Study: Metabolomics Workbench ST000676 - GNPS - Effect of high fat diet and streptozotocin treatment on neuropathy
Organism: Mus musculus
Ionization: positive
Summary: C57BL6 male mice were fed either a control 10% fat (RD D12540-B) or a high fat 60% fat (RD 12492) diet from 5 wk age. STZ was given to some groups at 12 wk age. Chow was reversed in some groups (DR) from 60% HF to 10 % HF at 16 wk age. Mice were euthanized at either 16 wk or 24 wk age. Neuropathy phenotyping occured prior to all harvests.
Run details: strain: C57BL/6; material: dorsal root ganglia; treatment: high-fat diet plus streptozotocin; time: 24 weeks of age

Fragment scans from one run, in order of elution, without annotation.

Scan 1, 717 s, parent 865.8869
  peak_mz     Abund
===================
   59.063         2
  522.527         1
  535.540         2
  536.548         4
  563.576         1
  564.581         2
  565.522         2
  566.520         3
  577.523         2
  578.522         3
  578.592         2
  579.534        20
  591.532         3
  591.608         4
  592.539         4
  592.610        11
  606.624         2
  620.640         1
  783.569         2
  805.601         3
  865.885       100

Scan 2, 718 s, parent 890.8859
  peak_mz     Abund
===================
  533.525         8
  547.544         9
  561.557        11
  575.568         3
  589.511         2
  589.595         3
  591.520         4
  591.607        18
  603.538         3
  603.611         2
  605.623         4
  617.619         5
  619.636        43
  705.653         4
  803.554         7
  830.744         2
  873.893         2
  890.884       100

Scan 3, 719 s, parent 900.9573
  peak_mz     Abund
===================
  184.074         4
  601.515       100
  603.534        49
  842.902        25
  883.775        10
  900.959        20

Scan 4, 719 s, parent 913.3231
  peak_mz     Abund
===================
  607.869         1
  608.861        17
  609.867        22
  610.870        17
  611.878        13
  612.885         7
  613.887         3
  826.546         1
  826.578         1
  831.708         1
  855.733         2
  913.318       100

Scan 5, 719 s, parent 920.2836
  peak_mz     Abund
===================
  613.891        31
  614.897        85
  615.899       100
  616.901         4

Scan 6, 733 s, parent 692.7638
  peak_mz     Abund
===================
  301.140         9
  302.145         7
  328.357        81
  356.389        20
  413.266        21
  414.270        32
  577.518        23
  692.761       100

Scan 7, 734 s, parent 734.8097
  peak_mz     Abund
===================
  184.073        12
  244.263         3
  272.299         1
  282.317         2
  286.307         1
  300.328         1
  310.347         1
  312.364         1
  328.356         2
  646.719         1
  734.808       100

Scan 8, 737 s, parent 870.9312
  peak_mz     Abund
===================
  184.073         2
  573.489         1
  580.536         1
  581.538         2
  582.546         2
  583.547         2
  599.503         1
  685.613         2
  842.937         1
  853.729         1
  870.932       100

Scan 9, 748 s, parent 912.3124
  peak_mz     Abund
===================
  315.224         1
  543.308         2
  606.840         1
  606.866         1
  607.852        17
  608.861        17
  609.870        18
  610.873        12
  611.879         9
  612.884         6
  613.890         2
  627.528         1
  628.539         1
  630.342         1
  746.489         1
  772.523         1
  825.568         6
  829.706         1
  830.729         2
  852.472         2
  852.560         1
  854.729         1
  909.419         1
  912.312       100

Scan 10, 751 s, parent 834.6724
  peak_mz     Abund
===================
  184.072         1
  463.219         1
  649.515         1
  747.489        14
  774.529         1
  834.676       100
